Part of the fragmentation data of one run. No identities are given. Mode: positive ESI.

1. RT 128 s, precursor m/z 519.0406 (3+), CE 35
         M/Z  rel_int [%]
    131.0695            5
    133.0853          100
    155.0985            8
    173.4607           23
    175.0957            5
    177.1114           51
    199.1244           19
    221.1374           25
    243.1505           13
    251.6642            5
    265.1638            7
    273.6764            4
    283.1739            8
    309.1896            6
    341.3408            7
    353.2162            6
    385.3674            6
    397.2420            5
    415.2538            4
    459.2789            5
    547.3339            7
    590.8635            4
    591.3561            4
    608.3829            4
    635.3824            6
    652.4089            6
    679.4097            5
    740.4617            4
    784.4869            5
    828.5154            5
    860.6624            4
    872.5327            5
    916.5607            4

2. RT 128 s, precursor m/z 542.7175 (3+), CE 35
         M/Z  rel_int [%]
    135.5078           12
    143.6439           10
    153.0207           12
    164.0412           11
    173.4623           36
    177.1113          100
    199.1246           25
    221.1376           48
    239.1488           14
    265.1636           16
    265.6530           13
    314.4585           14
    335.4057           14
    341.3396           26
    375.2086           17
    402.2504           13
    471.5945           14
    473.4490           16
    497.7073           15
    552.7374           14
    642.6078           14
    825.9103           16
    832.2365           16

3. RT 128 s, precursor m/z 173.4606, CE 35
         M/Z  rel_int [%]
     53.0489           69
     67.0539           89
     76.9539           86
     88.0313           86
     97.0962          100
    123.8939           90

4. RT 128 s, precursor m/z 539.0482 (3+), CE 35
         M/Z  rel_int [%]
    134.0887           26
    146.0933            6
    155.0985           11
    155.6001            7
    173.4600           30
    175.0961            7
    177.1116          100
    177.6134            8
    178.1149           24
    199.1247           21
    199.6266           15
    200.1275            9
    221.1377           44
    221.6394           16
    222.1402           11
    230.6532            7
    239.1488            7
    243.1508           18
    243.6526            9
    252.1661           10
    265.1639           13
    283.1747           15
    309.1907           11
    313.3096           14
    314.3128            6
    327.2010           13
    353.2159            9
    358.3388            8
    397.2437            8
    548.3367           10
    592.3609            7
    635.3871            8
    636.3905           12
    652.4101            7
    801.0604            9
    876.6543            6

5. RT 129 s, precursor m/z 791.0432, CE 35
         M/Z  rel_int [%]
     89.0593          100
    133.0678           35
    133.0848           78
    138.1838           43
    480.0929           63

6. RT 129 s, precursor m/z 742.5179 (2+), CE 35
         M/Z  rel_int [%]
    126.7488            8
    128.8029            9
    133.0852           81
    147.2397            8
    171.5289            9
    173.4543           42
    173.4639          100
    177.1114           33
    177.5084           11
    182.4343            9
    183.7584           10
    188.2825           11
    199.1253           11
    221.1370            9
    246.8032           11
    273.7150           13
    329.3049           15
    520.6640           12
    597.4561           11
    742.5090           21
    767.3658           12
   1333.9233           13

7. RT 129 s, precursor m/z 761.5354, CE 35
         M/Z  rel_int [%]
     87.0436           29
     89.0593          100
    105.9778           28
    122.1584           33
    127.9941           30
    133.0854           74
    151.1869           33
    172.2047           40
    225.8856           36
    290.0569           39
    305.3141           44
    334.0500           44
    373.0937           38
    375.1562           43
    390.9990           49
    474.3992           46
    594.7308           42
    697.0933           47

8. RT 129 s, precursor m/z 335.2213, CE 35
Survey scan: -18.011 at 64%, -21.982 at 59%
         M/Z  rel_int [%]
     71.0852           48
     81.0696           69
     91.0539           44
    105.0697           49
    120.0802          100
    121.1006           43
    143.0849           46
    266.9545           47
    299.2000           59
    302.8945           49
    317.2095           89

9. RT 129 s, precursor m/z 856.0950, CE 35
         M/Z  rel_int [%]
    101.0695           56
    110.1239           45
    129.0284           79
    133.0853           98
    146.9686           72
    149.8902           70
    177.1112           88
    234.2495           80
    281.1688           95
    373.7834           95
    484.7228           94
    571.0092          100
    670.0400           99
    695.5649           97

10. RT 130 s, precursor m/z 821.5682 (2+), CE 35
         M/Z  rel_int [%]
    149.1934            9
    161.6941            8
    173.4577          100
    177.1115           81
    178.9974            9
    179.7356            9
    189.6744            9
    199.8662            9
    203.3013           13
    211.7151           10
    211.7320            9
    221.1376           13
    245.4196           10
    259.8424           11
    265.1633           15
    287.0114           12
    309.1902           14
    313.3092           14
    314.3122           12
    329.9634           13
    461.3295           12
    494.0464           13
    497.8308           15
    501.4343           11
    523.2693           13
    549.1046           11
    813.5570           15
    814.0576           19
   1181.7402           15

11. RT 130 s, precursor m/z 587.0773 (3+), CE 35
         M/Z  rel_int [%]
    144.6906           11
    147.3379           12
    147.3462           12
    147.3553           24
    147.3645           22
    147.3733           15
    147.3819            9
    155.0981           19
    173.0521           11
    173.4615           25
    175.0957           16
    177.1112          100
    194.4962           11
    199.1238           28
    221.1373           61
    229.6500           16
    243.1502           24
    250.4047           11
    265.1635           24
    276.6183           13
    283.1745           21
    285.9606           13
    305.3148           12
    309.1895           21
    334.2110           12
    557.1642           14
    722.6919           13
    773.7999           17
    817.4241           13
   1249.1558           15
   1641.2700           13

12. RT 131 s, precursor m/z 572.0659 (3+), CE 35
         M/Z  rel_int [%]
    158.4310           10
    173.4611          100
    175.0960           10
    177.1112           71
    196.3383           10
    198.8682            9
    199.1248           16
    203.8410           11
    218.6031            9
    221.1371           22
    221.6384           10
    252.1654           14
    252.5579           11
    283.1736           12
    319.3958           11
    357.3883           11
    497.5750           10
    547.3288           11
    563.4152           16
   1064.3357           13
   1525.7738           12
   1572.4758           12

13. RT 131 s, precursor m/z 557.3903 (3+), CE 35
         M/Z  rel_int [%]
    146.6573            8
    151.3158            9
    163.9628           10
    173.4584          100
    173.4675           18
    177.1113           42
    179.2192            8
    199.1243           18
    207.6370           11
    212.9449            9
    221.1374           25
    243.1502           16
    303.8585           10
    436.7729           13
    548.8978           26
    666.5411           11
    772.6063           11

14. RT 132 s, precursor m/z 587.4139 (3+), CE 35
         M/Z  rel_int [%]
    143.0866           18
    146.2613           18
    147.1803           17
    156.9663           17
    159.3687           17
    173.4550           92
    173.4647          100
    173.9123           18
    177.1113           75
    204.1893           18
    221.1372           47
    267.2953           21
    300.6567           22
    359.8431           21
    390.0665           23
    467.6600           23
    485.6469           30
    566.2719           26
    675.6769           26
    730.8487           24
    966.5736           24
   1014.1437           26
   1550.6036           29

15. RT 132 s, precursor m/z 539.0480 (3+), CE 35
         M/Z  rel_int [%]
    134.0888           37
    142.6960           14
    143.5986           14
    146.4351           18
    155.0981           26
    158.4646           17
    162.9864           19
    173.4556           51
    173.4648           41
    177.1114          100
    178.1146           44
    180.7291           16
    183.5082           19
    193.6417           19
    194.9449           16
    195.6564           16
    199.1246           48
    199.6258           20
    221.1375           49
    229.6735           16
    246.0025           17
    262.6314           20
    296.9394           19
    309.1895           22
    599.1135           21
    905.8667           26

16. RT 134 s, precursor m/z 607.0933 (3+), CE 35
         M/Z  rel_int [%]
    146.9761            6
    148.8935            6
    166.4205            7
    170.0469            6
    173.4624          100
    173.8064            8
    177.1113           22
    177.7878            7
    195.7124            9
    221.1379           13
    267.6291            9
    274.2887            7
    320.8511            9
    321.6316            8
    605.2150            9
    734.8959            9
   1123.0698            9
   1343.0083           10
   1796.0128           10

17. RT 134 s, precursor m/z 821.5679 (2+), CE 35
         M/Z  rel_int [%]
    147.3362           54
    147.3452           44
    147.3540          100
    147.3635           60
    147.3727           41
    147.3822           32
    171.1290           37
    173.4584           80
    180.8226           36
    191.1019           34
    197.5846           32
    198.2526           31
    259.8267           36
    356.1195           41
    433.6261           40
    583.9265           44
    813.2151           44
    863.0631           42
   1235.3837           39
   1404.3303           46
   1405.5432           40

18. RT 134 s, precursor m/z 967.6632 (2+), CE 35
         M/Z  rel_int [%]
    159.1006            9
    161.1164           18
    173.4543           48
    173.4645           85
    175.0957           22
    177.1113          100
    199.1240           17
    207.6372           10
    221.1376           45
    229.6505           22
    251.6644           12
    253.9673            9
    265.1637           15
    283.1736           12
    309.1894           16
    334.3423           10
    341.3411           33
    371.7580           10
    385.3665           26
    396.0450            9
    637.3505           27
    959.1548           14
    959.6480           24
    967.6599           99
   1181.7216           13
   1225.7523           15
   1401.8463           12
   1553.8036           13
   1610.1046           18
   1654.1208           23
   1740.1865           11

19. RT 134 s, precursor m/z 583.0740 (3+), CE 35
         M/Z  rel_int [%]
    151.6925           20
    162.2993           22
    167.2136           24
    171.4372           21
    173.4543           49
    173.4635          100
    177.1112           70
    254.3896           26
    259.3678           24
    320.5031           28
    337.5301           28
    398.0860           30
    430.8774           26
    479.0600           26
    640.3453           25

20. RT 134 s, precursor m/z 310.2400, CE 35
         M/Z  rel_int [%]
     70.8957           89
    109.8415           80
    247.8386          100
    301.7414           92

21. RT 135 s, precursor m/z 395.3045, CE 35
         M/Z  rel_int [%]
     73.0704           58
     81.9928           54
     88.0426           62
    175.1401           58
    184.2051           68
    204.1705           54
    328.0104           68
    341.9804           57
    374.1214           53
    377.3524          100

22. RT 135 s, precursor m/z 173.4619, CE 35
         M/Z  rel_int [%]
     52.9256           36
     67.0539          100
    104.9378           38
    106.0293           39
    109.1008           72
    110.0716           38

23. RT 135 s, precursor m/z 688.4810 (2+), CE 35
         M/Z  rel_int [%]
    127.2779            8
    133.0852           29
    138.9306            9
    144.1630            9
    163.7325            9
    173.4561          100
    173.4655           59
    174.2425           10
    177.1112           22
    197.7963            9
    212.4039           10
    223.8298           11
    226.6271           10
    248.3462           11
    255.1877           10
    415.5523           12
    688.4829           38
   1226.8641           14

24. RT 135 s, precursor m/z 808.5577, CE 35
         M/Z  rel_int [%]
     89.0594           62
     97.1182           38
    110.0239           40
    133.0857           49
    288.8381           65
    361.8215           69
    370.8717           63
    415.7280           75
    478.0830           72
    683.3869           77
    705.9271          100

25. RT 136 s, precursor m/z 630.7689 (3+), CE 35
         M/Z  rel_int [%]
    161.7850           27
    173.4600           75
    177.1115          100
    206.4038           36
    210.9074           32
    221.1376           37
    258.4041           37
    259.8573           34
    262.9785           37
    297.1560           43
    339.1334           39
    426.2405           42
    452.9449           46
    584.8726           43
    626.9924           43
    702.8248           41
   1442.7281           52

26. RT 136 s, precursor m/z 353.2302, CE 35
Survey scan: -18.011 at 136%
         M/Z  rel_int [%]
     90.0763           17
    125.0388           18
    146.0291           19
    194.2432           19
    217.9783           19
    292.6850           21
    353.2289          100

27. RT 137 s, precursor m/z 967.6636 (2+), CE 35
         M/Z  rel_int [%]
    161.1162           10
    173.4554           12
    173.4641           11
    175.0959           12
    177.1113           70
    199.1243           23
    221.1373           38
    229.6504            9
    243.1505           15
    265.1631           11
    283.1741           12
    297.3152            9
    309.1897           14
    341.3401           23
    342.3441           10
    385.3670           23
    959.1461           24
    959.6489           34
    967.6600          100
   1092.6713            9
   1180.7202            9
   1268.7634           11
   1313.7947           10
   1389.9818           10
   1400.8533           13
   1401.8525           11
   1432.9965           14
   1477.0161           12
   1478.0339           11
   1521.0497           11
   1522.0472           13
   1566.0637           11
   1610.1080           10
   1653.1362           10
   1654.1415           12
   1698.1646           10

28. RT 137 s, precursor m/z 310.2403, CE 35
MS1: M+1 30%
         M/Z  rel_int [%]
     59.0489          100
     76.9300           76
     80.1147           90
    110.0011           89
    190.8712           92

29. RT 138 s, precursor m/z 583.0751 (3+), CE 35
         M/Z  rel_int [%]
    142.5254           15
    146.2865           16
    147.3301           15
    147.3386           18
    147.3470           15
    147.3563           30
    147.3658           34
    147.3741           21
    147.3911           14
    158.5345           17
    173.4583           35
    177.1115          100
    185.1122           15
    199.1244           37
    206.7233           17
    210.9451           15
    221.1376           73
    229.6512           20
    243.1523           21
    265.1636           34
    274.1780           21
    285.5156           17
    290.7097           20
    313.3090           22
    410.8499           22
    464.7433           18
    679.4070           21
    696.4348           20
    920.6841           21
    982.9809           22
   1504.6263           20
   1666.6223           21

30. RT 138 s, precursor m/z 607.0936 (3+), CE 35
         M/Z  rel_int [%]
    154.1543            6
    160.7977            4
    173.4598          100
    177.1114           21
    221.1376           14
    301.1797            8
    370.8032            7
    570.8359            7
    591.3582           10
    679.4111           11
    890.9841            7
   1046.8115            7
   1206.3181            7

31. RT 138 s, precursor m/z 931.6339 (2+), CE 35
         M/Z  rel_int [%]
    161.1167            4
    175.0956            6
    177.1113           34
    199.1243            9
    221.1375           24
    243.1499            6
    265.1633            5
    283.1746            7
    309.1900            8
    313.3088           15
    353.2165            7
    357.3352           12
    363.7894            4
    397.2426            5
    923.1183           21
    923.6190           11
    931.6312          100
   1004.6205            4
   1180.7156            5
   1224.7462            5
   1228.8651            6
   1268.7705            6
   1272.8905            5
   1312.7991            6
   1316.9167            6
   1356.8228            7
   1360.9363            6
   1400.8541            6
   1404.9668            8
   1448.9927            7
   1488.9071            4
   1493.0265           10
   1537.0455            7
   1581.0668            8
   1625.0980            7
   1669.1333            5

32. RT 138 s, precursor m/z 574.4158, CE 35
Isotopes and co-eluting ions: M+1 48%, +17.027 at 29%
         M/Z  rel_int [%]
     80.9761           27
     89.0592           90
    109.8709           26
    133.0852          100
    195.2442           27
    216.9533           31
    295.2626           26
    314.7412           27
    499.3788           32
    501.5697           29

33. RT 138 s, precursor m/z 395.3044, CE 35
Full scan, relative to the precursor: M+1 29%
         M/Z  rel_int [%]
    100.1121           42
    184.2050          100
    191.1329           48
    243.9053           54
    294.0535           58
    312.6935           55

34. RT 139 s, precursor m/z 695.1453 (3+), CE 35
         M/Z  rel_int [%]
    169.3756           11
    173.4543           36
    173.4637          100
    177.1116           38
    221.1382           18
    221.6391           12
    233.4548           10
    248.6668           10
    252.8349           11
    326.4626           11
    342.6026           10
    679.4089           36
    690.8054           11
    798.5035           15
   1085.0677           12
   1760.3972           12
   1821.1962           14

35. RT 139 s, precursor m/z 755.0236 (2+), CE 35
         M/Z  rel_int [%]
    131.0699           12
    133.0852          100
    143.7187           11
    147.3405           18
    147.3505           21
    147.3600           30
    147.3700           21
    147.3786           21
    172.5171           14
    173.4619           21
    177.1115           48
    177.9930           13
    198.9659           14
    211.1241           15
    221.1373           13
    229.2620           14
    274.8498           16
    333.7815           16
    367.1985           18
    426.5988           14
    446.9915           16
    524.9294           16
    755.0217           34
    834.7462           19
    837.6681           17
   1001.5686           17
   1101.0273           18

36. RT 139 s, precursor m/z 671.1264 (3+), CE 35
         M/Z  rel_int [%]
    164.4966           10
    173.4564          100
    173.4661           43
    177.1115           51
    192.3672           10
    193.0953            9
    199.1243           23
    221.1375           31
    251.6633           13
    270.9546           12
    605.5020           11
    615.9964           12
    842.5418           11
    844.5789           11
    978.9947           13
   1187.3492           14
   1194.9287           15
   1917.6898           14

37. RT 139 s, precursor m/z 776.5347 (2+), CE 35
         M/Z  rel_int [%]
    133.0853           31
    135.0635            8
    135.3428            8
    137.7931            8
    140.5937            9
    173.4548           64
    173.4642          100
    177.1115           19
    196.2705           11
    215.0155           13
    218.3925           12
    222.8406           11
    232.1108           12
    299.0616           18
    303.8498           14
    355.0695           21
    359.0313           12
    371.1002           17
    439.2019           25
    457.7881           13
    495.2650           64
    551.3264           45
    607.3891           25
    663.4530           61
    776.5327           64
    921.8581           12
   1506.1135           14

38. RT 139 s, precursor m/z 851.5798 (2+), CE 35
         M/Z  rel_int [%]
    148.2856            7
    152.1215            8
    173.4532           19
    173.4627          100
    210.1144            9
    239.8027            8
    279.7177           10
    282.3433           10
    592.9188           10
    676.1967           10
    843.0624           12
    902.3963           11
   1082.2889           10
   1249.0420           11

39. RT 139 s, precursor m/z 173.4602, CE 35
         M/Z  rel_int [%]
     59.0519           46
     61.0189           48
     70.0647          100
     88.9435           46
    128.0698           58

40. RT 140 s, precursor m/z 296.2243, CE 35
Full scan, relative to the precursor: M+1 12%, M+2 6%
         M/Z  rel_int [%]
     59.0488           70
     75.0930           58
    151.0861          100
    195.1813           69
    253.2943           67
    263.8013           67
    279.0469           65

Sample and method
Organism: Homo sapiens
Mass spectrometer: Obitrap ID-X Tribrid
Study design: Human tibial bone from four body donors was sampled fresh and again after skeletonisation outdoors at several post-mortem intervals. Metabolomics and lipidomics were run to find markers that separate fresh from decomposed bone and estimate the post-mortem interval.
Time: 2-10 days (fresh, pre-placement)
Clinical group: deceased body donor
Material: tibial bone
Decomposition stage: Fresh
Method: HILIC, positive ESI, metabolomics
Dataset: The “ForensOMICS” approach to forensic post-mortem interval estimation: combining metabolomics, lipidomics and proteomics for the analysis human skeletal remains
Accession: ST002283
